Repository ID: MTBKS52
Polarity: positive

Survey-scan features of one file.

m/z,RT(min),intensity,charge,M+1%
124.091,17.64,1.2e1,-,-
627.569,17.64,1.1e1,-,-
486.511,17.64,8.1e0,-,-
634.872,17.65,3.6e1,-,-
609.605,17.65,2.7e1,-,-
530.849,17.65,2.6e1,-,-
567.573,17.65,1.7e1,-,-
730.711,17.65,1.6e1,-,-
741.858,17.65,1.5e1,-,-
519.451,17.65,1.2e1,-,-
610.612,17.66,3.6e1,-,-
734.786,17.66,3.1e1,-,-
562.525,17.66,3.0e1,-,-
217.106,17.66,2.1e1,-,-
589.558,17.66,1.9e1,-,-
520.472,17.66,1.7e1,-,-
902.692,17.66,1.0e1,-,-
630.586,17.66,3.5e1,-,-
582.598,17.66,3.1e1,-,-
638.639,17.67,3.0e1,-,-
522.494,17.67,2.2e1,-,-
906.829,17.67,1.3e1,-,-
660.624,17.68,3.3e1,-,-
564.537,17.68,3.1e1,-,-
498.907,17.68,2.9e1,-,-
702.679,17.68,2.4e1,-,-
605.894,17.68,2.2e1,-,-
679.698,17.68,1.7e1,-,-
838.847,17.68,9.4e0,-,-
129.989,17.69,3.2e1,-,-
215.125,17.69,2.5e1,-,-
563.523,17.69,2.5e1,-,-
579.555,17.69,2.3e1,-,-
559.502,17.69,1.9e1,-,-
107.969,17.69,1.1e1,-,-
635.622,17.70,3.0e1,-,-
616.565,17.70,2.7e1,-,-
539.524,17.70,2.6e1,-,-
217.102,17.70,2.5e1,-,-
686.646,17.70,1.9e1,-,-
505.439,17.70,1.2e1,-,-
564.543,17.71,3.6e1,-,-
648.629,17.71,3.5e1,-,-
524.507,17.71,2.5e1,-,-
522.485,17.71,2.4e1,-,-
406.322,17.71,2.3e1,-,-
598.630,17.71,2.3e1,-,-
599.528,17.71,2.3e1,-,-
585.500,17.71,1.8e1,-,-
532.465,17.71,1.6e1,-,-
720.722,17.71,1.5e1,-,-
672.623,17.72,2.5e1,-,-
304.974,17.72,1.4e1,-,-
610.451,17.72,1.3e1,-,-
610.621,17.72,3.9e1,-,-
401.933,17.72,2.3e1,-,-
712.661,17.72,1.6e1,-,-
590.557,17.73,3.5e1,-,-
601.537,17.73,1.8e1,-,-
676.664,17.74,3.0e1,-,-
571.475,17.74,1.6e1,-,-
568.571,17.75,3.5e1,-,-
574.521,17.75,2.9e1,-,-
702.702,17.75,1.8e1,-,-
449.370,17.75,1.0e1,-,-
124.086,17.75,8.1e0,-,-
698.647,17.76,1.6e1,-,-
604.575,17.77,3.6e1,-,-
607.581,17.77,2.7e1,-,-
657.560,17.77,9.4e0,-,-
642.584,17.77,1.9e1,-,-
450.397,17.77,7.1e0,-,-
534.493,17.78,2.6e1,-,-
687.626,17.78,1.3e1,-,-
649.635,17.81,2.9e1,-,-
263.877,17.82,3.7e1,-,-
283.907,17.83,3.4e1,-,-
117.931,17.86,2.3e1,-,-
353.833,17.88,3.5e1,-,-
301.888,17.88,2.6e1,-,-
446.703,17.88,2.4e1,-,-
138.964,17.88,2.1e1,-,-
174.959,17.89,3.3e1,-,-
125.961,17.90,2.5e1,-,-
321.893,17.91,1.2e1,-,-
103.504,17.91,7.3e0,-,-
110.519,17.93,3.5e1,-,-
176.972,17.93,2.0e1,-,-
109.020,17.94,2.0e1,-,-
131.970,17.94,2.0e1,-,-
180.989,17.94,1.6e1,-,-
148.971,17.94,1.1e1,-,-
148.468,17.94,1.5e1,-,-
100.011,17.94,1.0e1,-,-
146.976,17.95,2.6e1,-,-
105.964,17.95,9.1e0,-,-
466.823,17.95,6.1e0,-,-
144.981,17.96,2.8e1,-,-
451.783,17.96,2.0e1,-,-
125.469,17.96,9.1e0,-,-
115.965,17.97,3.8e1,-,-
172.959,17.97,1.5e1,-,-
145.984,17.97,9.8e0,-,-
103.958,17.97,9.1e0,-,-
417.807,17.97,7.1e0,-,-
121.964,17.97,6.1e0,-,-
256.896,17.98,3.0e1,-,-
136.457,17.98,1.6e1,-,-
127.966,17.98,1.4e1,-,-
208.413,17.98,1.2e1,-,-
365.792,17.98,1.0e1,-,-
127.456,17.99,2.3e1,-,-
199.989,17.99,2.3e1,-,-
185.921,17.99,1.2e1,-,-
300.900,18.00,2.7e1,-,-
117.936,18.00,2.6e1,-,-
262.854,18.00,2.6e1,-,-
525.717,18.00,2.1e1,-,-
129.956,18.00,2.0e1,-,-
176.967,18.00,1.2e1,-,-
134.478,18.00,9.1e0,-,-
260.877,18.01,2.6e1,-,-
271.889,18.01,2.2e1,-,-
217.861,18.01,1.3e1,-,-
376.803,18.01,1.0e1,-,-
359.811,18.02,1.1e1,-,-
490.726,18.02,7.1e0,-,-
425.798,18.02,6.1e0,-,-
124.958,18.03,1.0e1,-,-
102.012,18.03,7.8e0,-,-
480.715,18.04,3.4e1,-,-
509.714,18.04,2.2e1,-,-
155.991,18.04,2.1e1,-,-
247.863,18.04,1.8e1,-,-
111.516,18.04,1.5e1,-,-
597.656,18.05,2.6e1,-,-
261.878,18.05,1.4e1,-,-
206.429,18.05,1.4e1,-,-
109.019,18.05,1.2e1,-,-
160.972,18.05,1.0e1,-,-
243.895,18.05,8.1e0,-,-
114.861,18.05,4.1e0,-,-
299.897,18.06,2.1e1,-,-
126.960,18.06,1.6e1,-,-
125.965,18.06,1.1e1,-,-
200.416,18.06,5.1e0,-,-
114.633,18.06,4.5e0,-,-
156.970,18.07,4.0e1,-,-
256.889,18.07,3.9e1,-,-
318.788,18.07,2.4e1,-,-
136.462,18.08,1.3e1,-,-
406.788,18.09,1.9e1,-,-
435.716,18.09,1.2e1,-,-
108.964,18.09,1.1e1,-,-
125.469,18.09,8.1e0,-,-
254.855,18.09,7.1e0,-,-
480.710,18.10,2.7e1,-,-
113.852,18.10,7.1e0,-,-
122.963,18.10,7.0e0,-,-
496.672,18.10,4.1e0,-,-
262.863,18.11,2.0e1,-,-
451.798,18.11,1.7e1,-,-
238.370,18.11,1.4e1,-,-
235.873,18.11,1.0e1,-,-
685.602,18.11,5.1e0,-,-
183.982,18.12,1.9e1,-,-
364.796,18.12,1.5e1,-,-
206.926,18.12,6.1e0,-,-
550.659,18.12,6.1e0,-,-
217.859,18.13,1.2e1,-,-
509.712,18.15,1.9e1,-,-
361.797,18.15,1.7e1,-,-
147.971,18.16,2.5e1,-,-
117.964,18.16,1.0e1,-,-
218.869,18.16,1.6e1,-,-
406.778,18.16,1.5e1,-,-
248.859,18.16,1.3e1,-,-
510.739,18.17,5.1e0,-,-
600.640,18.17,5.1e0,-,-
156.965,18.18,2.2e1,-,-
117.940,18.18,1.8e1,-,-
241.885,18.19,2.9e1,-,-
149.950,18.19,2.0e1,-,-
700.573,18.19,4.1e0,-,-
480.721,18.20,2.1e1,-,-
193.924,18.20,1.6e1,-,-
158.001,18.20,1.3e1,-,-
176.976,18.20,9.1e0,-,-
180.988,18.20,9.1e0,-,-
136.460,18.20,5.4e0,-,-
103.959,18.21,8.1e0,-,-
234.950,18.21,7.1e0,-,-
105.962,18.21,6.1e0,-,-
364.788,18.21,1.0e1,-,-
129.949,18.21,6.3e0,-,-
125.965,18.22,8.1e0,-,-
151.949,18.22,6.1e0,-,-
153.948,18.22,6.1e0,-,-
112.520,18.22,4.1e0,-,-
109.018,18.22,4.1e0,-,-
169.975,18.23,1.5e1,-,-
118.946,18.23,1.0e1,-,-
146.977,18.23,6.1e0,-,-
127.452,18.23,3.0e0,-,-
153.948,18.24,6.1e0,-,-
160.967,18.25,1.1e1,-,-
259.891,18.26,2.7e1,-,-
126.969,18.26,1.2e1,-,-
112.018,18.27,9.1e0,-,-
140.961,18.27,1.6e1,-,-
293.847,18.27,9.1e0,-,-
101.965,18.27,7.1e0,-,-
117.976,18.27,4.1e0,-,-
301.882,18.28,9.1e0,-,-
253.846,18.29,5.1e0,-,-
276.899,18.30,1.9e1,-,-
171.990,18.30,1.4e1,-,-
178.987,18.30,5.1e0,-,-
512.667,18.30,3.0e0,-,-
163.937,18.31,9.1e0,-,-
415.764,18.31,3.0e0,-,-
467.799,18.31,3.0e0,-,-
392.771,18.31,3.0e0,-,-
137.967,18.32,1.2e1,-,-
160.974,18.32,1.0e1,-,-
435.718,18.32,5.1e0,-,-
263.868,18.32,3.0e1,-,-
256.888,18.32,1.6e1,-,-
156.965,18.32,1.5e1,-,-
554.738,18.32,4.1e0,-,-
241.880,18.33,3.0e1,-,-
103.958,18.33,7.0e0,-,-
144.933,18.33,6.1e0,-,-
183.966,18.33,5.1e0,-,-
142.668,18.33,5.1e0,-,-
180.996,18.33,4.2e0,-,-
195.989,18.33,4.1e0,-,-
143.162,18.33,4.1e0,-,-
156.971,18.34,1.7e1,-,-
305.902,18.34,1.5e1,-,-
262.861,18.34,1.2e1,-,-
242.887,18.35,5.7e0,-,-
408.792,18.36,3.0e1,-,-
100.511,18.36,1.4e1,-,-
195.913,18.36,9.6e0,-,-
338.844,18.36,9.5e0,-,-
107.952,18.36,9.1e0,-,-
142.824,18.36,4.1e0,-,-
252.890,18.36,3.0e0,-,-
111.967,18.37,3.0e1,-,-
241.885,18.37,1.9e1,-,-
235.868,18.37,1.1e1,-,-
217.859,18.37,8.1e0,-,-
111.973,18.38,2.7e1,-,-
108.962,18.38,6.1e0,-,-
146.982,18.38,5.1e0,-,-
130.003,18.38,5.1e0,-,-
297.896,18.38,4.1e0,-,-
444.806,18.38,2.0e0,-,-
282.914,18.39,3.0e0,-,-
256.885,18.40,1.2e1,-,-
247.870,18.40,9.1e0,-,-
474.731,18.41,3.0e0,-,-
235.874,18.42,1.2e1,-,-
139.026,18.42,1.0e1,-,-
218.870,18.43,6.1e0,-,-
124.956,18.44,5.1e0,-,-
230.907,18.44,4.1e0,-,-
163.097,18.44,3.0e0,-,-
304.895,18.45,1.7e1,-,-
111.021,18.45,1.2e1,-,-
165.442,18.45,4.1e0,-,-
146.940,18.47,1.7e1,-,-
135.944,18.48,1.7e1,-,-
193.923,18.48,1.4e1,-,-
137.964,18.48,8.1e0,-,-
118.943,18.49,3.0e1,-,-
111.972,18.49,1.9e1,-,-
102.013,18.49,7.1e0,-,-
244.863,18.50,7.1e0,-,-
145.960,18.51,1.6e1,-,-
155.979,18.52,7.1e0,-,-
304.890,18.53,1.0e1,-,-
107.949,18.53,8.4e0,-,-
108.964,18.53,6.0e0,-,-
117.934,18.54,2.9e1,-,-
112.979,18.54,4.1e0,-,-
408.782,18.54,2.2e1,-,-
146.936,18.56,1.8e1,-,-
512.815,18.56,1.0e1,-,-
126.964,18.56,8.1e0,-,-
137.965,18.56,8.1e0,-,-
185.981,18.56,4.1e0,-,-
114.970,18.59,2.1e1,-,-
102.009,18.59,6.1e0,-,-
305.899,18.61,6.1e0,-,-
100.511,18.61,5.1e0,-,-
142.734,18.61,2.0e0,-,-
139.964,18.62,3.9e1,-,-
263.867,18.63,2.7e1,-,-
408.780,18.63,1.4e1,-,-
179.072,18.63,3.0e0,-,-
140.965,18.64,1.3e1,-,-
193.921,18.64,9.1e0,-,-
186.962,18.65,3.9e1,-,-
117.938,18.65,2.7e1,-,-
119.941,18.65,4.1e0,-,-
142.963,18.66,3.9e1,-,-
159.962,18.66,3.7e1,-,-
217.851,18.66,9.5e0,-,-
182.974,18.67,2.7e1,-,-
159.967,18.69,2.7e1,-,-
117.935,18.70,2.7e1,-,-
338.840,18.70,6.1e0,-,-
100.512,18.72,5.1e0,-,-
140.997,18.73,7.1e0,-,-
258.886,18.74,3.4e1,-,-
236.938,18.74,7.1e0,-,-
106.992,18.75,3.0e0,-,-
400.747,18.75,2.0e0,-,-
125.958,18.76,4.1e0,-,-
223.071,18.77,3.0e0,-,-
100.930,18.78,1.9e1,-,-
241.887,18.78,1.8e1,-,-
101.964,18.79,7.1e0,-,-
107.952,18.80,1.9e1,-,-
126.954,18.80,8.1e0,-,-
260.879,18.81,6.4e0,-,-
163.940,18.82,1.9e1,-,-
263.863,18.82,1.5e1,-,-
101.972,18.85,4.1e0,-,-
117.938,18.86,3.3e1,-,-
176.975,18.87,3.0e0,-,-
140.958,18.88,1.0e1,-,-
126.966,18.88,4.1e0,-,-
107.950,18.89,1.8e1,-,-
139.964,18.90,2.6e1,-,-
149.048,18.90,4.1e0,-,-
117.934,18.92,3.6e1,-,-
303.884,18.92,1.0e1,-,-
163.944,18.92,2.0e1,-,-
154.965,18.92,1.2e1,-,-
101.961,18.92,3.0e0,-,-
184.987,18.93,1.0e1,-,-
187.940,18.93,4.1e0,-,-
305.897,18.93,3.0e0,-,-
164.943,18.93,2.0e0,-,-
258.887,18.94,2.9e1,-,-
146.939,18.94,2.1e1,-,-
149.950,18.94,9.1e0,-,-
163.097,18.94,7.8e0,-,-
133.942,18.94,5.1e0,-,-
453.799,18.95,1.0e1,-,-
111.969,18.95,7.1e0,-,-
163.940,18.97,2.1e1,-,-
195.919,18.97,1.0e1,-,-
124.949,18.98,2.0e0,-,-
135.946,18.98,3.7e1,-,-
186.956,18.98,3.5e1,-,-
107.951,18.98,1.9e1,-,-
114.079,18.98,3.0e0,-,-
139.961,18.99,1.9e1,-,-
143.962,19.00,2.8e1,-,-
112.963,19.02,7.7e0,-,-
408.788,19.03,1.9e1,-,-
185.991,19.05,3.0e0,-,-
163.942,19.06,2.3e1,-,-
139.024,19.06,4.1e0,-,-
142.961,19.07,2.3e1,-,-
241.892,19.07,1.5e1,-,-
101.964,19.07,3.0e0,-,-
161.950,19.07,3.0e0,-,-
136.965,19.08,3.0e0,-,-
117.936,19.09,3.2e1,-,-
145.929,19.09,3.9e1,-,-
159.965,19.09,1.6e1,-,-
102.011,19.09,4.1e0,-,-
414.769,19.09,4.1e0,-,-
146.938,19.10,2.1e1,-,-
263.863,19.11,1.9e1,-,-
163.940,19.12,1.7e1,-,-
115.974,19.14,6.1e0,-,-
106.986,19.14,4.1e0,-,-
100.935,19.15,1.0e1,-,-
130.969,19.16,3.8e1,-,-
116.952,19.16,5.1e0,-,-
108.961,19.16,3.0e0,-,-
249.049,19.17,3.0e0,-,-
115.938,19.17,3.0e0,-,-
140.997,19.18,1.1e1,-,-
424.815,19.18,3.0e0,-,-
186.957,19.19,3.4e1,-,-
275.888,19.19,1.0e1,-,-
100.931,19.20,1.1e1,-,-
236.950,19.20,7.1e0,-,-
102.091,19.20,3.0e0,-,-
163.943,19.21,2.1e1,-,-
290.905,19.21,3.0e0,-,-
114.073,19.21,3.0e0,-,-
297.085,19.22,6.1e0,-,-
